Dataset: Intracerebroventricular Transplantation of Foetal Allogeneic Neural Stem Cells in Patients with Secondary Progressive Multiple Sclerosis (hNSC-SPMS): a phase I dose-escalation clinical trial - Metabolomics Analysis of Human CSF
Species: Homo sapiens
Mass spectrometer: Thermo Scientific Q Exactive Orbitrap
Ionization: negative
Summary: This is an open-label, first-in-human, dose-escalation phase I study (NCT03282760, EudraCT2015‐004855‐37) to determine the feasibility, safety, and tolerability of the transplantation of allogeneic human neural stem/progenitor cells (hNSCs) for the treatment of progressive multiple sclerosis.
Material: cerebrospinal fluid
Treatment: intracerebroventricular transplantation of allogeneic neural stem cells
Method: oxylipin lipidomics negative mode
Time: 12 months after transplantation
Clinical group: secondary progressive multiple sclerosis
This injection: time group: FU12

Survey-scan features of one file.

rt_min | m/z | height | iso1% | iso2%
1.86 | 245.1042 | 3.8e4 | - | -
1.86 | 200.0936 | 3.7e4 | - | -
1.86 | 204.0887 | 3.0e4 | - | -
1.86 | 191.0568 | 2.9e4 | - | -
1.86 | 174.0773 | 2.8e4 | - | -
1.86 | 210.0781 | 2.4e4 | - | -
1.86 | 165.0549 | 2.3e4 | - | -
1.86 | 116.0341 | 2.1e4 | - | -
1.87 | 132.0556 | 2.5e5 | 8 | -
1.87 | 225.0074 | 1.9e5 | - | -
1.87 | 159.0665 | 1.4e5 | - | -
1.87 | 176.0823 | 1.1e5 | - | -
1.87 | 190.0981 | 1.0e5 | - | -
1.87 | 229.1091 | 7.8e4 | - | -
1.87 | 188.0824 | 7.7e4 | - | -
1.87 | 186.0779 | 6.4e4 | - | -
1.87 | 118.0498 | 6.3e4 | - | -
1.87 | 233.1044 | 5.4e4 | - | -
1.87 | 161.0825 | 5.2e4 | - | -
1.87 | 134.0713 | 4.7e4 | - | -
1.87 | 219.1249 | 4.0e4 | - | -
1.87 | 232.1202 | 3.6e4 | - | -
1.87 | 158.0715 | 3.6e4 | - | -
1.87 | 256.1206 | 3.4e4 | - | -
1.87 | 140.0581 | 3.3e4 | - | -
1.87 | 199.0619 | 2.6e4 | - | -
1.87 | 328.9041 | 2.1e4 | - | -
1.87 | 250.1561 | 2.0e4 | - | -
1.87 | 103.0136 | 2.0e4 | - | -
1.87 | 171.0668 | 1.3e5 | - | -
1.87 | 157.0512 | 1.2e5 | - | -
1.87 | 147.0667 | 1.2e5 | - | -
1.87 | 217.1092 | 1.1e5 | - | -
1.87 | 133.0510 | 1.1e5 | - | -
1.87 | 191.0933 | 1.1e5 | - | -
1.87 | 146.9224 | 8.5e4 | - | -
1.87 | 202.0982 | 6.4e4 | - | -
1.87 | 156.0558 | 5.1e4 | - | -
1.87 | 247.1201 | 5.1e4 | - | -
1.87 | 176.0921 | 4.7e4 | - | -
1.87 | 230.1045 | 4.3e4 | - | -
1.87 | 244.1204 | 4.0e4 | - | -
1.87 | 249.1358 | 3.6e4 | - | -
1.87 | 135.0666 | 3.2e4 | - | -
1.87 | 218.1044 | 3.2e4 | - | -
1.87 | 242.1047 | 2.8e4 | - | -
1.87 | 207.1247 | 2.8e4 | - | -
1.87 | 129.0448 | 2.6e4 | - | -
1.87 | 274.1315 | 2.4e4 | - | -
1.87 | 213.0884 | 2.4e4 | - | -
1.87 | 237.1357 | 2.2e4 | - | -
1.87 | 248.1154 | 2.1e4 | - | -
1.87 | 262.1312 | 2.1e4 | - | -
1.88 | 203.0934 | 1.1e5 | - | -
1.88 | 205.1091 | 1.0e5 | - | -
1.88 | 146.0714 | 1.0e5 | - | -
1.88 | 215.0928 | 8.1e4 | - | -
1.88 | 168.1135 | 5.6e4 | - | -
1.88 | 191.9467 | 5.2e4 | - | -
1.88 | 193.1090 | 4.3e4 | - | -
1.88 | 231.1249 | 4.2e4 | - | -
1.88 | 183.0663 | 3.7e4 | - | -
1.88 | 212.0937 | 2.9e4 | - | -
1.88 | 258.1361 | 2.8e4 | - | -
1.88 | 121.0589 | 2.8e4 | - | -
1.88 | 200.0825 | 2.4e4 | - | -
1.88 | 270.1363 | 2.2e4 | - | -
1.89 | 127.0390 | 3.5e4 | - | -
1.89 | 255.0877 | 2.5e4 | - | -
1.89 | 108.0554 | 2.4e4 | - | -
1.90 | 125.0709 | 2.1e5 | - | -
1.90 | 166.0978 | 1.1e5 | - | -
1.90 | 287.1514 | 2.5e4 | - | -
1.90 | 175.8610 | 2.2e4 | - | -
1.90 | 117.9275 | 3.1e5 | - | -
1.90 | 152.0820 | 4.0e4 | - | -
1.91 | 194.9238 | 3.0e4 | - | -
1.93 | 397.8889 | 2.2e4 | - | -
1.94 | 243.0181 | 4.9e4 | - | -
1.94 | 157.0861 | 2.3e5 | - | -
1.94 | 225.0739 | 3.8e4 | - | -
1.94 | 205.0979 | 2.4e4 | - | -
1.94 | 185.0422 | 2.1e4 | - | -
1.95 | 132.9223 | 7.9e4 | - | -
1.95 | 200.1287 | 5.5e4 | - | -
1.95 | 493.0698 | 2.9e4 | - | -
1.96 | 135.0441 | 1.1e5 | - | -
1.96 | 233.1546 | 6.8e4 | - | -
1.96 | 446.0852 | 6.8e4 | - | -
1.96 | 236.1405 | 5.0e4 | - | -
1.96 | 372.0660 | 3.6e4 | - | -
1.96 | 419.0513 | 2.3e4 | - | -
1.96 | 389.0769 | 2.6e5 | 33 | 19
1.96 | 497.0932 | 2.2e5 | 48 | 52
1.96 | 121.0283 | 1.6e5 | - | -
1.96 | 166.0434 | 1.3e5 | - | -
1.96 | 743.1404 | 1.1e5 | 69 | 47
1.96 | 114.9329 | 9.5e4 | - | -
1.96 | 571.1120 | 8.2e4 | 51 | 68
1.96 | 465.1103 | 8.0e4 | 25 | -
1.96 | 645.1310 | 6.5e4 | 49 | 76
1.96 | 567.0888 | 5.8e4 | 56 | 32
1.96 | 261.1354 | 5.3e4 | - | -
1.96 | 316.0749 | 5.2e4 | - | -
1.96 | 671.0998 | 4.5e4 | - | -
1.96 | 191.1072 | 4.4e4 | - | -
1.96 | 447.0826 | 4.0e4 | - | -
1.96 | 150.0551 | 3.2e4 | - | -
1.96 | 275.1516 | 3.0e4 | - | -
1.96 | 733.1766 | 2.9e4 | - | -
1.96 | 431.1238 | 2.9e4 | - | -
1.96 | 300.0254 | 2.1e4 | - | -
1.97 | 729.1791 | 2.4e5 | 61 | 53
1.97 | 593.1229 | 1.9e5 | 56 | 33
1.97 | 521.0829 | 1.4e5 | 43 | -
1.97 | 435.0823 | 1.0e5 | 29 | -
1.97 | 551.1483 | 6.3e4 | 41 | -
1.97 | 204.1139 | 5.4e4 | - | -
1.97 | 222.1246 | 4.9e4 | - | -
1.97 | 154.0977 | 4.3e4 | - | -
1.97 | 150.0010 | 4.1e4 | - | -
1.97 | 223.3757 | 3.6e4 | - | -
1.97 | 789.1459 | 3.5e4 | 67 | -
1.97 | 672.1007 | 3.2e4 | - | -
1.97 | 239.4456 | 3.2e4 | - | -
1.97 | 388.0980 | 2.9e4 | - | -
1.97 | 673.0985 | 2.8e4 | - | -
1.97 | 118.9315 | 2.8e4 | - | -
1.97 | 263.1517 | 2.8e4 | - | -
1.97 | 501.0872 | 2.6e4 | - | -
1.97 | 587.9788 | 2.6e4 | - | -
1.97 | 359.0843 | 2.5e4 | - | -
1.97 | 239.1401 | 2.4e4 | - | -
1.97 | 221.1292 | 2.3e4 | - | -
1.97 | 719.1502 | 2.3e4 | - | -
1.97 | 223.1085 | 2.2e4 | - | -
1.97 | 721.1481 | 2.0e4 | - | -
1.97 | 153.1024 | 8.4e4 | - | -
1.97 | 147.9203 | 6.7e4 | - | -
1.97 | 144.9225 | 4.6e4 | - | -
1.97 | 141.0547 | 3.2e4 | - | -
1.97 | 660.0006 | 2.5e4 | - | -
1.97 | 174.8632 | 2.5e4 | - | -
1.97 | 171.9460 | 2.0e4 | - | -
1.98 | 222.6795 | 2.6e4 | - | -
1.98 | 174.8865 | 2.4e4 | - | -
1.98 | 238.6728 | 2.4e4 | - | -
1.99 | 387.0976 | 8.4e4 | - | -
1.99 | 732.1776 | 5.7e4 | - | -
1.99 | 523.0801 | 4.0e4 | - | -
1.99 | 585.9818 | 2.6e4 | - | -
1.99 | 316.9482 | 2.2e4 | - | -
1.99 | 117.0446 | 2.0e4 | - | -
2.00 | 248.1406 | 3.5e4 | - | -
2.00 | 209.1291 | 3.3e4 | - | -
2.00 | 168.0659 | 2.6e4 | - | -
2.00 | 179.0344 | 2.5e4 | - | -
2.00 | 243.0875 | 2.0e4 | - | -
2.01 | 143.0704 | 1.0e5 | - | -
2.01 | 271.2281 | 5.5e4 | - | -
2.01 | 661.9980 | 3.1e4 | - | -
2.01 | 683.1733 | 2.8e4 | - | -
2.01 | 746.1397 | 2.5e4 | - | -
2.01 | 195.0632 | 2.1e4 | - | -
2.01 | 118.9257 | 9.0e4 | - | -
2.01 | 255.1966 | 6.7e4 | - | -
2.01 | 283.2645 | 5.4e4 | - | -
2.01 | 154.0501 | 3.7e4 | - | -
2.01 | 283.1919 | 3.5e4 | - | -
2.01 | 186.1130 | 2.8e4 | - | -
2.01 | 167.0706 | 2.7e4 | - | -
2.01 | 171.0768 | 2.3e4 | - | -
2.01 | 162.8382 | 2.1e4 | - | -
2.02 | 269.2125 | 2.3e5 | 19 | -
2.02 | 255.2331 | 1.8e5 | 19 | -
2.02 | 199.0971 | 7.5e4 | - | -
2.02 | 185.0815 | 7.0e4 | - | -
2.02 | 117.0180 | 6.8e4 | - | -
2.02 | 125.0596 | 2.7e4 | - | -
2.02 | 345.1559 | 2.3e4 | - | -
2.02 | 171.9461 | 2.2e4 | - | -
2.02 | 297.2438 | 8.1e4 | - | -
2.02 | 155.0705 | 3.6e4 | - | -
2.02 | 155.1068 | 3.2e4 | - | -
2.02 | 182.1180 | 2.6e4 | - | -
2.02 | 122.0600 | 2.4e4 | - | -
2.02 | 287.1508 | 2.3e4 | - | -
2.02 | 147.0289 | 2.1e4 | - | -
2.02 | 639.1283 | 2.1e4 | - | -
2.02 | 196.1337 | 2.0e4 | - | -
2.03 | 154.9274 | 2.4e4 | - | -
2.03 | 211.1085 | 2.2e4 | - | -
2.04 | 134.0461 | 5.7e4 | - | -
2.04 | 285.2073 | 2.3e4 | - | -
2.04 | 257.1759 | 4.2e4 | - | -
2.04 | 188.9486 | 2.2e4 | - | -
2.05 | 173.0812 | 1.5e5 | - | -
2.05 | 216.8535 | 4.3e4 | - | -
2.05 | 127.0753 | 3.2e4 | - | -
2.05 | 313.2387 | 2.7e4 | - | -
2.05 | 283.2283 | 2.4e4 | - | -
2.05 | 177.1026 | 2.2e4 | - | -
2.05 | 193.0865 | 2.0e4 | - | -
2.06 | 144.0446 | 3.6e4 | - | -
2.06 | 116.0341 | 2.5e4 | - | -
2.06 | 273.0983 | 4.5e4 | - | -
2.07 | 227.2014 | 2.7e4 | - | -
2.07 | 197.1291 | 2.1e4 | - | -
2.08 | 297.1345 | 4.5e4 | - | -
2.08 | 343.1400 | 3.7e4 | - | -
2.08 | 169.0502 | 3.1e4 | - | -
2.08 | 182.0817 | 3.8e4 | - | -
2.09 | 213.0772 | 3.7e4 | - | -
2.09 | 256.1557 | 2.2e4 | - | -
2.09 | 143.0339 | 2.5e4 | - | -
2.09 | 253.2175 | 2.1e4 | - | -
2.09 | 110.0599 | 2.1e4 | - | -
2.10 | 112.9980 | 3.9e4 | - | -
2.10 | 255.1243 | 3.3e4 | - | -
2.10 | 224.0927 | 2.6e4 | - | -
2.10 | 315.1452 | 2.4e4 | - | -
2.10 | 301.0063 | 2.3e4 | - | -
2.12 | 249.9782 | 1.1e5 | - | -
2.12 | 165.0186 | 4.9e4 | - | -
2.13 | 345.1556 | 2.0e4 | - | -
2.14 | 258.1714 | 3.3e4 | - | -
2.15 | 359.9462 | 5.6e4 | - | -
2.15 | 289.9061 | 5.1e4 | - | -
2.15 | 299.9348 | 1.5e5 | - | -
2.15 | 451.9883 | 7.8e4 | - | -
2.15 | 220.9756 | 6.9e4 | - | -
2.15 | 419.9776 | 5.9e4 | - | -
2.15 | 355.0472 | 5.1e4 | - | -
2.15 | 499.9496 | 3.6e4 | - | -
2.15 | 271.1190 | 3.4e4 | - | -
2.15 | 197.0816 | 3.1e4 | - | -
2.15 | 349.9173 | 3.0e4 | - | -
2.15 | 381.0264 | 2.6e4 | - | -
2.15 | 327.1451 | 2.4e4 | - | -
2.15 | 306.9308 | 2.2e4 | - | -
2.15 | 256.9334 | 2.2e4 | - | -
2.15 | 312.9347 | 2.2e4 | - | -
2.16 | 255.0108 | 2.2e5 | - | -
2.16 | 264.9660 | 2.0e5 | - | -
2.16 | 211.0460 | 1.6e5 | - | -
2.16 | 281.0101 | 1.4e5 | - | -
2.16 | 307.9480 | 1.1e5 | - | -
2.16 | 382.0055 | 9.9e4 | 27 | -
2.16 | 253.0151 | 8.1e4 | - | -
2.16 | 227.0156 | 5.5e4 | - | -
2.16 | 247.9633 | 5.5e4 | - | -
2.16 | 375.0537 | 5.3e4 | - | -
2.16 | 227.0925 | 4.9e4 | - | -
2.16 | 278.9945 | 4.8e4 | - | -
2.16 | 254.9368 | 4.6e4 | - | -
2.16 | 308.9306 | 4.4e4 | - | -
2.16 | 267.9641 | 4.1e4 | - | -
2.16 | 307.9686 | 3.7e4 | - | -
2.16 | 151.0391 | 3.5e4 | - | -
2.16 | 141.0911 | 3.3e4 | - | -
2.16 | 279.0309 | 3.3e4 | - | -
2.16 | 223.9739 | 3.3e4 | - | -
2.16 | 421.9745 | 3.2e4 | - | -
2.16 | 441.9592 | 2.5e4 | - | -
2.16 | 329.1611 | 2.5e4 | - | -
2.16 | 195.0633 | 2.4e4 | - | -
2.16 | 256.0097 | 2.2e4 | - | -
2.16 | 326.9256 | 2.1e4 | - | -
2.16 | 147.0290 | 2.1e4 | - | -
2.16 | 431.9616 | 1.5e5 | 20 | -
2.16 | 310.9314 | 8.0e4 | - | -
2.16 | 243.1239 | 7.6e4 | - | -
2.16 | 301.9318 | 6.4e4 | - | -
2.16 | 407.9843 | 5.6e4 | - | -
2.16 | 307.9321 | 3.9e4 | - | -
2.16 | 304.9327 | 3.8e4 | - | -
2.16 | 241.2171 | 3.0e4 | - | -
2.16 | 265.9655 | 2.7e4 | - | -
2.16 | 335.8888 | 2.6e4 | - | -
2.16 | 170.8325 | 2.3e4 | - | -
2.16 | 315.9293 | 2.2e4 | - | -
2.16 | 300.9341 | 2.1e4 | - | -
2.17 | 218.9821 | 2.5e5 | - | -
2.17 | 310.9632 | 6.5e4 | - | -
2.17 | 311.9605 | 3.9e4 | - | -
2.17 | 291.9032 | 3.3e4 | - | -
2.17 | 322.0001 | 3.1e4 | - | -
2.17 | 229.0114 | 2.4e4 | - | -
2.18 | 307.9843 | 1.3e5 | - | -
2.18 | 118.9257 | 7.8e4 | - | -
2.18 | 541.2660 | 6.3e4 | - | -
2.18 | 281.9686 | 6.3e4 | - | -
2.18 | 169.0862 | 4.3e4 | - | -
2.18 | 130.9825 | 4.0e4 | - | -
2.18 | 285.1347 | 2.9e4 | - | -
2.18 | 154.9952 | 2.6e4 | - | -
2.18 | 328.9042 | 2.0e4 | - | -
2.18 | 355.9875 | 7.3e4 | - | -
2.18 | 137.0234 | 4.2e4 | - | -
2.18 | 122.0236 | 2.2e4 | - | -
2.19 | 213.1130 | 6.3e4 | - | -
2.19 | 168.9886 | 2.8e4 | - | -
2.20 | 225.1130 | 3.8e4 | - | -
2.20 | 125.0960 | 3.7e4 | - | -
2.20 | 422.0710 | 3.0e4 | - | -
2.20 | 269.1397 | 2.6e4 | - | -
2.21 | 211.0973 | 3.7e4 | - | -
2.21 | 299.1502 | 3.6e4 | - | -
2.21 | 348.0336 | 3.0e4 | - | -
2.21 | 185.0997 | 2.5e4 | - | -
2.21 | 327.9752 | 2.3e4 | - | -
2.22 | 154.0864 | 6.8e4 | - | -
2.22 | 261.0153 | 6.0e4 | - | -
2.22 | 275.1508 | 2.5e4 | - | -
2.22 | 224.0125 | 2.0e4 | - | -
2.24 | 168.1022 | 5.3e4 | - | -
2.24 | 214.1445 | 2.6e5 | 14 | -
2.24 | 153.0912 | 4.0e4 | - | -
2.24 | 198.1131 | 2.5e4 | - | -
2.24 | 167.1069 | 2.0e4 | - | -
2.25 | 459.9992 | 4.2e4 | - | -
2.25 | 168.0295 | 4.2e4 | - | -
2.25 | 495.2237 | 3.6e4 | - | -
2.25 | 269.1510 | 3.4e4 | - | -
2.25 | 263.0087 | 2.4e4 | - | -
2.25 | 277.0158 | 2.3e5 | - | -
2.25 | 242.0377 | 1.9e5 | - | -
2.25 | 535.9969 | 1.9e5 | 38 | 26
2.25 | 329.9274 | 1.8e5 | - | -
2.25 | 339.9560 | 1.8e5 | - | -
2.25 | 226.0065 | 1.6e5 | - | -
2.25 | 287.0447 | 1.6e5 | - | -
2.25 | 243.0357 | 1.4e5 | - | -
2.25 | 227.0042 | 1.2e5 | - | -
2.25 | 279.0128 | 1.0e5 | - | -
2.25 | 485.9778 | 9.4e4 | - | -
2.25 | 343.9620 | 8.3e4 | - | -
2.25 | 331.9243 | 7.8e4 | - | -
2.25 | 145.0860 | 7.7e4 | - | -
2.25 | 291.0161 | 7.1e4 | - | -
2.25 | 311.0029 | 6.9e4 | - | -
2.25 | 296.9589 | 6.0e4 | - | -
2.25 | 309.0141 | 5.6e4 | - | -
2.25 | 365.9039 | 5.4e4 | - | -
2.25 | 539.2501 | 4.8e4 | - | -
2.25 | 216.1238 | 4.3e4 | - | -
2.25 | 331.0091 | 4.1e4 | - | -
2.25 | 145.9298 | 3.6e4 | - | -
2.25 | 330.9264 | 3.6e4 | - | -
2.25 | 333.9336 | 3.3e4 | - | -
2.25 | 182.9879 | 3.3e4 | - | -
2.25 | 273.1352 | 3.3e4 | - | -
2.25 | 283.0863 | 2.9e4 | - | -
2.25 | 331.0711 | 2.9e4 | - | -
2.25 | 297.9565 | 2.7e4 | - | -
2.25 | 342.9642 | 2.7e4 | - | -
2.25 | 367.9009 | 2.7e4 | - | -
2.25 | 335.9610 | 2.6e4 | - | -
2.25 | 389.9391 | 2.3e4 | - | -
2.25 | 181.0864 | 2.1e4 | - | -
2.25 | 104.9526 | 2.0e4 | - | -
2.25 | 267.1240 | 2.0e4 | - | -
2.26 | 187.0970 | 2.7e5 | 12 | -
2.26 | 235.9444 | 7.6e4 | - | -
2.26 | 223.3747 | 7.6e4 | - | -
2.26 | 257.1034 | 4.8e4 | - | -
2.26 | 340.9650 | 4.6e4 | - | -
2.26 | 166.0865 | 4.3e4 | - | -
2.26 | 278.0149 | 4.1e4 | - | -
2.26 | 285.0036 | 3.6e4 | - | -
2.26 | 507.9598 | 3.3e4 | - | -
2.26 | 298.9543 | 2.8e4 | - | -
2.26 | 324.9915 | 2.5e4 | - | -
2.26 | 523.0806 | 2.3e4 | - | -
2.26 | 301.1663 | 2.2e4 | - | -
2.26 | 283.1189 | 2.1e4 | - | -
2.26 | 186.1130 | 2.1e4 | - | -
2.26 | 229.0690 | 2.1e4 | - | -
2.27 | 222.6795 | 8.5e4 | - | -
2.27 | 216.9663 | 2.6e4 | - | -
2.27 | 316.9483 | 2.1e4 | - | -
2.27 | 239.0900 | 4.0e4 | - | -
2.27 | 197.1178 | 3.2e4 | - | -
2.27 | 164.9303 | 2.0e4 | - | -
2.28 | 171.1019 | 3.0e5 | - | -
2.28 | 209.0789 | 5.1e4 | - | -
2.28 | 150.0009 | 3.8e4 | - | -
2.28 | 335.9166 | 2.6e4 | - | -
2.28 | 357.9243 | 3.3e4 | - | -
2.28 | 122.0599 | 2.1e4 | - | -
2.29 | 183.1020 | 4.1e4 | - | -
2.30 | 283.1556 | 2.6e4 | - | -
2.30 | 172.1052 | 3.3e4 | - | -
2.30 | 305.0885 | 2.9e4 | - | -
2.30 | 501.0872 | 2.2e4 | - | -
2.32 | 351.1305 | 4.5e4 | - | -
2.32 | 156.9983 | 3.6e4 | - | -
2.32 | 387.9608 | 2.9e4 | - | -
2.32 | 155.0453 | 2.1e4 | - | -
2.32 | 297.0752 | 2.6e5 | 12 | 39
